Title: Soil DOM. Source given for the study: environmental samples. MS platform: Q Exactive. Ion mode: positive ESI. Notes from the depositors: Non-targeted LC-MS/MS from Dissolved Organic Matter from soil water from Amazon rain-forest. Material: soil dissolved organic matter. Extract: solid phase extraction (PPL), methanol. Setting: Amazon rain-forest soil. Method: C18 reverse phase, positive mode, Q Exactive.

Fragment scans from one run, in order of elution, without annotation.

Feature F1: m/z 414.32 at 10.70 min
low abundance [below 5%]: [87.0438,91.0539,95.0488,95.0852,107.0697,109.1008,119.0489,135.0799,147.0798,149.0956,163.1110,183.1013,227.1273,247.2048,327.0767,396.2594,414.3158]
less abundant [5-30%]: [85.1010,93.0696,133.0854,177.1117,209.1164,291.2308,397.2933]
abundant [above 30% of base peak]: [89.0595,121.0643,165.0905,271.1528]

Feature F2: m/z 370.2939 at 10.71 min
low abundance [below 5%]: [81.0697,91.0540,95.0486,95.0853,106.0858,121.1006,135.1165,147.0799,149.0958,163.1113,183.1008,209.1165,247.2042,251.1421,265.1574,279.1364,309.2771,328.0783,335.2939]
less abundant [5-30%]: [85.1010,88.0754,93.0696,133.0854,139.0748]
abundant [above 30% of base peak]: [89.0594,121.0643,165.0904,227.1270]

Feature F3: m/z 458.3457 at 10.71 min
low abundance [below 5%]: [91.0537,119.0488,147.1166,173.1318,227.1270]
less abundant [5-30%]: [85.1010,93.0696,95.0851,105.0696,119.0852,121.1008,135.0799,147.0797,149.0956,163.1115,177.1121,247.2043,291.2313,387.2031,441.2659,441.3193]
abundant [above 30% of base peak]: [89.0594,121.0643,133.0854,165.0904,209.1167,315.1786,402.2242]

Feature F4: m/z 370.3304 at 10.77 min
low abundance [below 5%]: [81.0697,83.0853,85.1011,93.0695,95.0851,97.1008,107.0849,109.1009,133.0853,135.1167,139.0745]
less abundant [5-30%]: [89.0595,106.0859,121.0643,165.0905,227.1269]
abundant [above 30% of base peak]: [88.0754,309.2773,370.3306]

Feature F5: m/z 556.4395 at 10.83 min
low abundance [below 5%]: [83.0854,97.1009,99.1165,107.0699,111.1164,113.1321,130.0856,131.0698,169.1945,213.2207,221.1375,239.1476,283.1743,301.2730,327.2010,371.2258,447.3458,556.4393]
less abundant [5-30%]: [85.1010,87.0438,117.0905,174.1271,177.1116,257.2464,539.4127]
abundant [above 30% of base peak]: [89.0594,133.0854]

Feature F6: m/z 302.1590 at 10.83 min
low abundance [below 5%]: [91.0537,121.1305,129.9010,189.0541]
less abundant [5-30%]: [167.9930]
abundant [above 30% of base peak]: [116.0524,135.0258,172.1149]

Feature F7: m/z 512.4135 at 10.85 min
low abundance [below 5%]: [83.0853,87.0438,97.1009,99.1165,107.0701,111.1164,113.1321,130.0860,135.1012,169.1944,213.2204,221.1373,239.1479,283.1735,407.3366,447.3470,451.3613,512.4144]
less abundant [5-30%]: [85.1010,117.0905,177.1115,257.2463,301.2721,327.1999,495.3873]
abundant [above 30% of base peak]: [89.0594,133.0854]

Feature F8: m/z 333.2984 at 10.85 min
low abundance [below 5%]: [81.0698,87.0439,95.0852,99.1163,105.0693,107.0850,109.1006,113.1319,135.1166,145.1005,147.1160,149.0961,157.1015,159.1167,175.1110,177.1277,255.2101,273.2193,301.2146,315.2313]
less abundant [5-30%]: [93.0695,107.0699,117.0540,121.1007,133.0855]
abundant [above 30% of base peak]: [85.1010,89.0595,151.0959]

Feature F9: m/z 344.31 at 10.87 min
low abundance [below 5%]: [326.3039]
less abundant [5-30%]: [283.2618,344.3146]
abundant [above 30% of base peak]: [88.0754,106.0858]

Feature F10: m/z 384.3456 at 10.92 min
less abundant [5-30%]: [83.0853,93.0695,97.1008,107.0849,109.1007,111.1164,121.1007,123.1163,133.1005,135.1162,137.1318,141.1266,143.1424,149.1317,161.1319,163.1474,179.1426,180.1740,196.1685,212.1999,226.1794,243.1943,317.2823]
abundant [above 30% of base peak]: [81.0697,95.0851,228.1950,335.2928,352.3197]

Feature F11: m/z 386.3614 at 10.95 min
less abundant [5-30%]: [93.0697,100.0754,102.0909,107.0850,114.0911,119.0853,125.0955,125.1317,133.1009,135.1163,137.1318,147.1164,161.1320,189.1631,337.2683,354.3351]
abundant [above 30% of base peak]: [81.0697,83.0854,95.0852,97.1009,109.1008,111.1163,121.1006,123.1163,301.2868,319.2982,336.3246,368.3503]

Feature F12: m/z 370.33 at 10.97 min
low abundance [below 5%]: [81.0699,83.0853,95.0853,97.1009,109.1009,135.1160,335.2925,352.3199]
less abundant [5-30%]: [309.2772,370.3302]
abundant [above 30% of base peak]: [88.0754,106.0858]

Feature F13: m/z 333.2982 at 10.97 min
low abundance [below 5%]: [81.0698,83.0854,95.0852,97.1010,111.1162,130.0857,147.1165,173.0954,301.2153,315.2661]
less abundant [5-30%]: [85.1009,107.0701,133.0854]
abundant [above 30% of base peak]: [89.0594,151.0959]

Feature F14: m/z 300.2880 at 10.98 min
less abundant [5-30%]: [81.0697,83.0853,85.1012,89.0598,90.1243,95.0852,107.0854,109.1011,113.0954,214.8460,225.8724,247.2412,266.3038,282.2757,283.1747,300.2893]
abundant [above 30% of base peak]: [283.2616]

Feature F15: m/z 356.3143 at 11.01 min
less abundant [5-30%]: [81.0696,83.0854,97.0645,97.1008,100.0754,111.0800,111.1163,121.1007,133.1007,135.1164,137.0958,147.1161,151.1475,156.1379,157.1419,177.1629,190.1260,195.1743,211.1689,284.2568,339.2882]
abundant [above 30% of base peak]: [95.0852,109.1008,127.1112,175.1475,193.1579,212.2001,228.1951]

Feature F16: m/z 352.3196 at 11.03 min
less abundant [5-30%]: [79.0540,83.0853,93.0695,97.0644,97.1008,107.0851,121.1007,123.1163,131.0849,133.1006,135.1162,137.1319,149.1319,159.1162,163.1474,167.1423,173.1317,187.1474,195.1372,209.1528,299.2716,307.2977,317.2824,352.3201]
abundant [above 30% of base peak]: [81.0697,95.0851,109.1007,335.2928]

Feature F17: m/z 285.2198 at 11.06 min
low abundance [below 5%]: [81.0696,91.9112,95.0851,105.0695,109.1006,121.1008,123.1162,133.1008,147.1154,157.1008,159.1161,171.1161,175.1113,185.1316,187.1472,213.1634,215.1420,225.1630,241.1944]
less abundant [5-30%]: [97.0644,161.0955,175.1477,189.1271,201.1630,211.1470,227.1785,267.2096]
abundant [above 30% of base peak]: [285.2198]

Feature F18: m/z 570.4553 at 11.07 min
low abundance [below 5%]: [81.0696,83.0854,87.0439,97.1010,105.0692,111.1164,117.0903,159.1156,174.1270,220.1229,221.1373,233.1517,283.1713,293.0958,315.2864,371.2256,553.4293]
less abundant [5-30%]: [85.1010,177.1114,227.1994,271.2618]
abundant [above 30% of base peak]: [89.0594,133.0854]

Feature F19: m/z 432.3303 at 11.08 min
less abundant [5-30%]: [93.0696,105.0694,107.0851,111.1165,119.0851,121.1008,123.1162,133.1004,135.1164,137.1319,147.1164,149.1319,151.1476,161.1318,163.1476,165.1632,175.1475,179.1782,189.1628,235.2408]
abundant [above 30% of base peak]: [81.0697,83.0854,95.0852,97.1010,109.1008,245.2254,263.2356,295.2615]

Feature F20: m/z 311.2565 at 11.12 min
less abundant [5-30%]: [79.0541,85.1008,91.0539,97.1007,111.0799,111.1164,123.1164,151.1474,153.1268,159.1157,163.1477,167.1062,167.1426,243.2094,270.2779]
abundant [above 30% of base peak]: [81.0697,83.0853,93.0697,95.0852,107.0851,109.1008,121.1007,135.1161,137.1318,149.1320,233.2255,261.2207,279.2309]

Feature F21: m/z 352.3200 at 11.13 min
less abundant [5-30%]: [79.0541,93.0695,97.1008,107.0852,119.0851,131.0848,133.1007,137.1321,145.1008,147.1161,149.1319,159.1166,161.1321,163.1477,177.1629,187.1477,289.2876,299.2722,334.3120]
abundant [above 30% of base peak]: [81.0698,83.0854,95.0852,109.1008,121.1007,123.1163,135.1163,317.2826,335.2928]

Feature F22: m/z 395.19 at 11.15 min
low abundance [below 5%]: [120.0805,134.0961,160.1113,174.1268,207.0438,237.0773,262.1068,275.1531,285.1373,288.1237,289.1316,311.1289,317.1635,323.0939,324.1007,337.1099,338.1294,353.1403,359.2110,380.1613]
less abundant [5-30%]: [222.0692,303.1477,309.0773]
abundant [above 30% of base peak]: [339.1247,395.1870]

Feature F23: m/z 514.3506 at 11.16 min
low abundance [below 5%]: [81.0695,88.8856,93.0701,95.0851,107.0849,109.1009,116.9846,121.1008,133.1017,135.1166,147.1157,159.1171,171.1159,174.1275,175.1479,181.0855,191.1057,215.1419,297.1100,354.2455]
less abundant [5-30%]: [163.1115,329.1370]
abundant [above 30% of base peak]: [107.0487,149.0592,205.1214,219.1739]

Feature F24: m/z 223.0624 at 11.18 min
less abundant [5-30%]: [112.9656,140.9612,158.9720]
abundant [above 30% of base peak]: [223.0625]

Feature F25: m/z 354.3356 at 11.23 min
low abundance [below 5%]: [92.0768,107.0851,133.1011,135.1164,147.1165,207.7877]
less abundant [5-30%]: [81.0699,83.0853,85.1010,87.0438,95.0853,97.1008,109.1008,111.1164,123.1164,319.2970,337.3084]
abundant [above 30% of base peak]: [103.0750]

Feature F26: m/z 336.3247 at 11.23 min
less abundant [5-30%]: [79.0541,85.1010,91.0540,93.0695,100.0752,105.0696,107.0852,111.1165,114.0912,119.0852,133.1008,135.1167,137.1321,147.1159,149.1318,151.1481,161.1325,189.1627]
abundant [above 30% of base peak]: [81.0698,83.0853,95.0852,97.1008,109.1008,121.1007,123.1164,301.2886,319.2976,336.3270]

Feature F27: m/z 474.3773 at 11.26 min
low abundance [below 5%]: [85.0647,91.9128,95.0850,97.1006,121.1005,123.1164,133.1016,147.0478,241.1956,250.0855,278.8106,319.2984]
less abundant [5-30%]: [174.1036,250.0615]
abundant [above 30% of base peak]: [306.1239,362.1868,418.2490]

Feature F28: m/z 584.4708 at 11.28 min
low abundance [below 5%]: [83.0854,97.1008,99.1167,107.0698,111.1164,125.1319,131.0701,221.1382,239.1479,241.2523,327.2006,329.3033,371.2276,447.3472,584.4760]
less abundant [5-30%]: [85.1010,87.0437,117.0906,177.1114,285.2770,567.4457]
abundant [above 30% of base peak]: [89.0595,133.0854]

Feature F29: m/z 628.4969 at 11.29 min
low abundance [below 5%]: [83.0854,145.9314]
less abundant [5-30%]: [85.1011,117.0908,177.1121,221.1314,285.2768]
abundant [above 30% of base peak]: [89.0595,133.0853]

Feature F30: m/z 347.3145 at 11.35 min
low abundance [below 5%]: [83.0853,97.1006,109.9107,118.0137,120.1492,135.1161]
less abundant [5-30%]: [85.1009,107.0698,133.0855]
abundant [above 30% of base peak]: [89.0594,151.0958]

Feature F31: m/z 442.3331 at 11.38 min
less abundant [5-30%]: [93.0698,100.0752,105.0698,107.0849,111.0799,111.1163,114.0911,119.0851,121.1006,123.1163,127.0207,133.1006,135.1164,137.1319,147.1162,149.1318,151.1476,161.1321,175.1476,393.2825]
abundant [above 30% of base peak]: [81.0697,83.0853,95.0851,97.1008,109.1008,301.2872,319.2980,336.3246]

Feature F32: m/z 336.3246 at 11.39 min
less abundant [5-30%]: [79.0541,93.0695,97.0646,100.0752,105.0695,107.0850,111.0800,111.1161,114.0911,119.0852,125.1316,133.1004,135.1160,137.1320,147.1159,149.1320,161.1316,175.1477]
abundant [above 30% of base peak]: [81.0697,83.0853,95.0851,97.1008,109.1008,121.1008,123.1163,301.2875,319.2979,336.3257]

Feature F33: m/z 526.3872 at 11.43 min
less abundant [5-30%]: [81.0695,89.0594,97.1009,119.0852,133.0643,133.1004,147.1159,157.1010,161.0957,169.1003,173.0954,183.1164,197.1322,211.1681,239.1787,253.1947,473.3399,491.3502,509.3603]
abundant [above 30% of base peak]: [95.0851,109.1006,175.1477,193.1579,227.1998,228.1953,281.1879,299.1985,526.3870]

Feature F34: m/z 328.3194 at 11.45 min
low abundance [below 5%]: [111.1163,123.1163,137.1314,151.1472,267.2661]
less abundant [5-30%]: [81.0697,83.0853,85.1009,95.0851,97.1006,109.1006,310.3088]
abundant [above 30% of base peak]: [311.2926,328.3194]

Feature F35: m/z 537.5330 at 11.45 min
low abundance [below 5%]: [254.2467,310.3086]
less abundant [5-30%]: [299.3038,537.5326]
abundant [above 30% of base peak]: [281.2935,282.2776]

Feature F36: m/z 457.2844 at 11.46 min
low abundance [below 5%]: [91.9116]
less abundant [5-30%]: [289.0973,457.2833]
abundant [above 30% of base peak]: [345.1600,401.2221]

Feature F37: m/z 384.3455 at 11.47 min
low abundance [below 5%]: [86.0597,125.1321,139.1111,142.1221,177.1627]
less abundant [5-30%]: [81.0697,83.0853,85.1010,93.0695,95.0851,97.0643,97.1008,100.0753,107.0851,109.1007,111.0799,111.1164,114.0908,121.1007,123.1163,125.0954,128.1064,135.1163,149.1319,163.1476,303.3031]
abundant [above 30% of base peak]: [321.3138,338.3401]

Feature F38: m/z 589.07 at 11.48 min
low abundance [below 5%]: [94.1183,150.1035,159.8435,195.1493,201.8362,283.2619,452.9901,513.6638]
less abundant [5-30%]: [103.0536,276.9035,427.0068,557.0462]
abundant [above 30% of base peak]: [131.0486]

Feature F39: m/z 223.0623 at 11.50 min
low abundance [below 5%]: [154.0156,207.0310]
less abundant [5-30%]: [91.0567,91.9117,112.9662,140.9610,158.9714,209.0115]
abundant [above 30% of base peak]: [223.0626]

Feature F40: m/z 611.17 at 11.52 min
low abundance [below 5%]: [86.0321,537.0380]
less abundant [5-30%]: [91.0573,91.9142,192.8000,210.1840,223.0628,283.2809,285.0089,299.3054,309.3252,311.3124,327.3359,355.0681,550.6669,565.5639,566.5689]
abundant [above 30% of base peak]: [281.2935,282.2769,310.3079]

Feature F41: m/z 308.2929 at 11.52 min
less abundant [5-30%]: [79.0539,91.0539,93.0696,97.0643,100.0751,105.0693,107.0851,111.1163,114.0908,119.0851,123.1165,133.1006,135.1158,137.1319,147.1160,149.1318,161.1320,175.1473,207.2110]
abundant [above 30% of base peak]: [81.0696,83.0853,95.0851,97.1008,109.1008,121.1007,273.2560,291.2659,308.2930]

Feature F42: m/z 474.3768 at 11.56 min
low abundance [below 5%]: [79.0541,83.0853,85.0647,111.0798,111.1165,163.1472,177.1633,181.1577,199.1308,213.1464,217.1422,245.1729,290.1227]
less abundant [5-30%]: [81.0697,93.0695,95.0851,97.0646,107.0851,109.1006,121.1005,145.1007,163.1112,181.1215,185.1527,259.1889]
abundant [above 30% of base peak]: [135.1161,153.1267,231.1580]

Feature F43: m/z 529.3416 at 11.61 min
low abundance [below 5%]: [109.1005,139.9802,229.0608,257.2093,279.1960,285.1224,313.2732,445.0308,473.3466]
less abundant [5-30%]: [267.1132,305.0909]
abundant [above 30% of base peak]: [211.0509,361.1549,417.2169,473.2795,529.3418]

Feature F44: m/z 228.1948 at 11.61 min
low abundance [below 5%]: [107.0851,211.1691]
less abundant [5-30%]: [93.0694,97.1007,105.0694,111.0801,116.9512,117.9591,118.9667,119.0853,121.1006,123.1162,133.1005,134.9617,137.0955,145.9534,147.1163,149.1322,151.1474,186.9799,228.1952]
abundant [above 30% of base peak]: [81.0696,83.0854,95.0851,109.1007,163.9642,175.1474,193.1581]

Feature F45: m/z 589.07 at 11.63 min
low abundance [below 5%]: [121.0645,290.9203,452.9856]
less abundant [5-30%]: [103.0538,150.1034,276.9028,427.0065,557.0471]
abundant [above 30% of base peak]: [131.0486]

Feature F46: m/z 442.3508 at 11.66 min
low abundance [below 5%]: [81.0696,85.1010,95.0851,109.1006,382.3301,442.3509]
less abundant [5-30%]: [98.0595,159.0641]
abundant [above 30% of base peak]: [84.0441,116.0700,144.0648,158.0804,176.0908]

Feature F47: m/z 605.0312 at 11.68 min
low abundance [below 5%]: [134.0179,166.9977,191.9923,193.0000,333.9831]
less abundant [5-30%]: [91.0538,197.9485]
abundant [above 30% of base peak]: [135.0256,167.9930,302.0108]

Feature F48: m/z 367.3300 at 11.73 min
low abundance [below 5%]: [79.0545,91.9109,93.0697,97.1010,105.0696,107.0847,119.0849,121.1008,135.1162,137.1322,149.1321,151.1479,168.1741,225.1960,253.2264,315.2673]
less abundant [5-30%]: [83.0853,95.0852,109.1009,123.1166,208.1687,332.2923,333.2760,335.2936,350.3050]
abundant [above 30% of base peak]: [81.0697,349.3202,367.3312]

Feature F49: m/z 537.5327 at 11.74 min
low abundance [below 5%]: [310.3085]
less abundant [5-30%]: [299.3039,537.5331]
abundant [above 30% of base peak]: [281.2933,282.2775]

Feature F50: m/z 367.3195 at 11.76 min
low abundance [below 5%]: [93.0697,131.0845,147.9074,251.0689,332.2981]
less abundant [5-30%]: [83.0490,83.0852,97.1008,107.0855,111.1165,119.0849,121.1005,135.1161,137.1315,147.1166,151.1479,161.1314,187.1468,193.1927,307.2983,317.2808]
abundant [above 30% of base peak]: [81.0697,95.0852,109.1007,123.1165,335.2921]

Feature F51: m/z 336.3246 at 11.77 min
less abundant [5-30%]: [79.0540,93.0696,97.0645,100.0752,105.0695,107.0851,111.0801,111.1164,114.0909,119.0852,133.1005,137.1320,147.1161,149.1320,161.1317,163.1476,175.1470]
abundant [above 30% of base peak]: [81.0697,83.0853,95.0851,97.1008,109.1008,121.1006,123.1163,135.1164,301.2873,319.2981,336.3252]
